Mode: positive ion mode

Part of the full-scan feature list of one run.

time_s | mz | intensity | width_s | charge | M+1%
920 | 133.975 | 6.9e1 | 30 | - | -
920 | 570.462 | 3.3e1 | 7 | - | -
921 | 371.099 | 3.5e2 | 5 | 1 | 40
921 | 554.173 | 2.8e2 | 5 | - | -
921 | 555.177 | 1.7e2 | 6 | - | -
921 | 556.176 | 1.6e2 | 4 | - | -
921 | 570.189 | 7.1e1 | 5 | - | -
921 | 537.147 | 6.6e1 | 9 | - | -
921 | 520.135 | 5.3e1 | 4 | - | -
921 | 521.135 | 3.7e1 | 5 | - | -
921 | 144.983 | 3.3e1 | 39 | - | -
921 | 539.147 | 3.1e1 | 6 | - | -
922 | 139.985 | 5.5e1 | 10 | - | -
925 | 658.514 | 3.2e1 | 5 | - | -
926 | 140.985 | 6.1e1 | 8 | - | -
926 | 614.482 | 3.6e1 | 49 | - | -
929 | 715.192 | 3.4e1 | 35 | - | -
929 | 135.974 | 2.8e1 | 10 | - | -
930 | 147.934 | 5.1e1 | 110 | - | -
930 | 149.934 | 3.6e1 | 21 | - | -
931 | 271.270 | 1.0e3 | 5 | 1 | 28
931 | 256.262 | 6.2e1 | 6 | - | -
932 | 240.267 | 5.6e1 | 7 | - | -
932 | 274.274 | 3.0e1 | 5 | - | -
932 | 102.090 | 3.0e1 | 17 | - | -
933 | 140.997 | 3.6e1 | 10 | - | -
935 | 658.517 | 3.2e1 | 8 | - | -
940 | 282.274 | 2.9e1 | 8 | - | -
942 | 484.398 | 6.2e1 | 7 | - | -
942 | 140.990 | 5.1e1 | 7 | - | -
942 | 526.430 | 3.6e1 | 39 | - | -
943 | 338.339 | 3.9e2 | 10 | 1 | 26
943 | 384.345 | 2.5e2 | 10 | 1 | 30
943 | 406.331 | 3.3e1 | 7 | - | -
944 | 484.407 | 8.1e1 | 12 | - | -
945 | 102.091 | 2.8e1 | 15 | - | -
947 | 145.957 | 3.5e1 | 18 | - | -
950 | 408.925 | 8.3e1 | 5 | 1 | 33
950 | 406.930 | 5.8e1 | 7 | - | -
950 | 391.281 | 3.0e1 | 15 | - | -
951 | 111.018 | 1.7e2 | 12 | - | -
951 | 140.990 | 3.5e1 | 5 | - | -
952 | 395.219 | 5.2e1 | 7 | - | -
952 | 184.988 | 2.8e1 | 9 | - | -
953 | 102.086 | 3.2e1 | 8 | - | -
954 | 526.422 | 3.1e1 | 4 | - | -
954 | 614.485 | 3.0e1 | 14 | - | -
956 | 170.098 | 2.9e1 | 15 | - | -
957 | 282.282 | 2.8e1 | 8 | - | -
958 | 282.276 | 3.0e1 | 25 | - | -
960 | 284.292 | 2.6e2 | 5 | 1 | 22
964 | 310.308 | 5.8e2 | 7 | 1 | 26
964 | 228.195 | 4.7e1 | 6 | - | -
964 | 245.882 | 4.3e1 | 9 | - | -
968 | 384.341 | 2.8e1 | 7 | - | -
969 | 102.089 | 3.6e1 | 12 | - | -
969 | 384.350 | 3.4e1 | 6 | - | -
972 | 149.933 | 4.2e1 | 78 | - | -
973 | 336.324 | 1.1e2 | 5 | 1 | 27
974 | 102.075 | 2.9e1 | 11 | - | -
976 | 245.875 | 2.9e1 | 10 | - | -
977 | 628.189 | 1.0e2 | 5 | - | -
978 | 629.195 | 1.2e2 | 3 | - | -
978 | 630.193 | 9.3e1 | 5 | - | -
978 | 631.189 | 3.3e1 | 4 | - | -
980 | 245.882 | 2.8e1 | 16 | - | -
982 | 243.882 | 4.8e1 | 18 | - | -
983 | 170.095 | 3.1e1 | 43 | 1 | 16
989 | 102.090 | 4.1e1 | 45 | - | -
989 | 144.984 | 3.7e1 | 57 | - | -
990 | 101.070 | 2.8e2 | 106 | - | -
999 | 102.073 | 2.8e1 | 21 | - | -
1003 | 391.280 | 9.9e1 | 5 | 1 | 30
1014 | 144.985 | 2.8e1 | 9 | - | -
1015 | 610.186 | 3.7e1 | 9 | - | -
1022 | 536.166 | 8.0e1 | 6 | 1 | 41
1024 | 338.338 | 6.4e2 | 4 | 1 | 14
1024 | 228.194 | 2.2e2 | 5 | - | -
1024 | 226.179 | 6.7e1 | 5 | - | -
1056 | 102.127 | 7.8e1 | 10 | 1 | 8
1057 | 102.091 | 9.7e1 | 10 | - | -
1062 | 781.191 | 1.9e2 | 4 | - | -
1062 | 783.185 | 1.2e2 | 4 | 1 | 42
1063 | 226.951 | 8.0e1 | 7 | - | -
1063 | 799.161 | 5.1e1 | 4 | - | -
1063 | 357.255 | 3.0e1 | 10 | - | -
1064 | 430.912 | 4.4e1 | 8 | - | -
1066 | 242.923 | 3.4e1 | 5 | - | -
1069 | 142.994 | 3.1e2 | 4 | - | -
1069 | 101.508 | 2.2e2 | 5 | - | -
1069 | 144.984 | 1.6e2 | 7 | - | -
1069 | 103.962 | 1.4e2 | 6 | - | -
1069 | 494.804 | 1.1e2 | 15 | - | -
1070 | 154.968 | 2.6e2 | 8 | - | -
1070 | 299.884 | 1.4e2 | 5 | - | -
1070 | 223.989 | 9.5e1 | 7 | - | -
1070 | 153.961 | 9.4e1 | 4 | - | -
1070 | 482.718 | 4.9e1 | 7 | - | -
1070 | 105.957 | 4.3e1 | 6 | - | -
1071 | 140.954 | 2.9e2 | 9 | - | -
1071 | 137.965 | 2.3e2 | 6 | - | -
1071 | 124.959 | 6.9e1 | 10 | - | -
1071 | 241.883 | 6.2e1 | 7 | - | -
1072 | 404.783 | 4.5e1 | 7 | - | -
1074 | 126.967 | 4.9e1 | 8 | - | -
1075 | 113.962 | 6.7e2 | 18 | - | -
1075 | 156.969 | 8.2e1 | 17 | - | -
1075 | 363.790 | 6.7e1 | 13 | - | -
1076 | 141.957 | 8.5e2 | 19 | 1 | 16
1076 | 303.882 | 2.2e2 | 12 | - | -
1076 | 246.862 | 2.0e2 | 12 | - | -
1076 | 112.958 | 1.8e2 | 14 | - | -
1076 | 114.969 | 1.6e2 | 17 | - | -
1076 | 182.974 | 1.5e2 | 11 | - | -
1076 | 304.886 | 1.2e2 | 6 | - | -
1076 | 139.966 | 9.7e1 | 9 | - | -
1076 | 263.866 | 9.5e1 | 16 | 1 | 31
1076 | 131.975 | 4.8e1 | 14 | - | -
1076 | 201.010 | 4.1e1 | 15 | - | -
1076 | 204.969 | 3.0e1 | 13 | - | -
1076 | 127.456 | 3.0e1 | 10 | - | -
1076 | 492.704 | 2.9e1 | 7 | - | -
1077 | 158.960 | 6.6e2 | 19 | - | -
1077 | 303.879 | 2.2e2 | 11 | - | -
1077 | 258.879 | 1.8e2 | 15 | - | -
1077 | 408.783 | 1.7e2 | 12 | - | -
1077 | 128.953 | 1.6e2 | 11 | 1 | 9
1077 | 159.967 | 1.3e2 | 18 | - | -
1077 | 117.936 | 1.0e2 | 13 | - | -
1077 | 275.886 | 8.2e1 | 10 | - | -
1077 | 410.786 | 7.3e1 | 14 | - | -
1077 | 136.462 | 6.6e1 | 12 | - | -
1077 | 642.613 | 4.2e1 | 7 | - | -
1078 | 130.967 | 1.8e2 | 22 | - | -
1078 | 145.933 | 1.7e2 | 18 | - | -
1078 | 111.970 | 9.4e1 | 12 | - | -
1078 | 512.819 | 7.1e1 | 10 | - | -
1078 | 451.782 | 6.3e1 | 11 | - | -
1078 | 406.780 | 5.3e1 | 11 | - | -
1078 | 185.919 | 3.3e1 | 12 | - | -
1079 | 128.951 | 1.5e2 | 19 | - | -
1079 | 287.887 | 1.3e2 | 17 | - | -
1079 | 185.985 | 8.9e1 | 14 | - | -
1079 | 478.683 | 4.5e1 | 12 | - | -
1079 | 416.803 | 2.9e1 | 10 | - | -
1081 | 155.003 | 9.3e1 | 18 | - | -
1081 | 476.692 | 3.5e1 | 11 | - | -
1081 | 479.684 | 3.2e1 | 9 | - | -
1081 | 414.799 | 2.8e1 | 8 | - | -
1082 | 302.854 | 8.8e1 | 19 | - | -
1082 | 298.856 | 8.3e1 | 7 | - | -
1082 | 521.678 | 3.7e1 | 10 | - | -
1082 | 599.634 | 3.6e1 | 11 | - | -
1082 | 187.961 | 2.9e1 | 9 | - | -
1082 | 710.541 | 2.8e1 | 10 | - | -
1083 | 304.861 | 1.4e2 | 5 | - | -
1083 | 301.855 | 9.1e1 | 12 | - | -
1083 | 257.852 | 6.8e1 | 15 | - | -
1083 | 480.701 | 6.3e1 | 9 | - | -
1083 | 444.766 | 5.3e1 | 10 | - | -
1083 | 443.768 | 4.5e1 | 16 | - | -
1083 | 439.753 | 3.3e1 | 7 | - | -
1083 | 520.676 | 2.9e1 | 11 | - | -
1084 | 255.857 | 3.8e1 | 15 | - | -
1084 | 401.745 | 3.7e1 | 14 | - | -
1084 | 522.675 | 3.2e1 | 14 | - | -
1084 | 400.744 | 3.1e1 | 13 | - | -
1084 | 519.673 | 3.1e1 | 12 | - | -
1084 | 474.687 | 3.0e1 | 10 | - | -
1085 | 139.963 | 4.1e1 | 16 | - | -
1086 | 253.856 | 4.6e1 | 13 | - | -
1086 | 442.761 | 3.9e1 | 11 | - | -
1086 | 402.757 | 3.1e1 | 8 | - | -
1087 | 445.764 | 4.1e1 | 9 | - | -
1087 | 439.760 | 3.3e1 | 10 | - | -
1087 | 274.855 | 2.9e1 | 16 | - | -
1088 | 546.647 | 3.0e1 | 7 | - | -
1092 | 138.982 | 4.0e1 | 8 | - | -
1093 | 446.771 | 2.9e1 | 5 | - | -
1095 | 380.839 | 3.8e1 | 28 | - | -
1095 | 383.841 | 3.7e1 | 19 | - | -
1096 | 154.967 | 5.1e1 | 32 | - | -
1098 | 154.969 | 4.4e1 | 12 | - | -
1102 | 384.839 | 3.1e1 | 8 | - | -
1102 | 137.964 | 2.9e1 | 46 | - | -
1103 | 382.841 | 3.5e1 | 15 | - | -
1105 | 302.850 | 3.4e1 | 13 | - | -
1106 | 300.858 | 3.2e1 | 9 | - | -
1107 | 380.844 | 3.1e1 | 16 | - | -
1109 | 159.966 | 3.4e1 | 17 | - | -
1109 | 383.845 | 2.8e1 | 8 | - | -
1115 | 115.967 | 4.4e1 | 6 | - | -
1129 | 182.964 | 4.2e1 | 46 | - | -
1137 | 145.929 | 6.5e1 | 38 | - | -
1137 | 147.952 | 3.2e1 | 24 | - | -
1138 | 142.990 | 3.1e1 | 7 | - | -
1139 | 297.082 | 3.7e1 | 46 | - | -
1143 | 281.052 | 3.0e1 | 10 | - | -
1155 | 297.080 | 3.4e1 | 7 | - | -
1157 | 281.048 | 3.0e1 | 11 | - | -
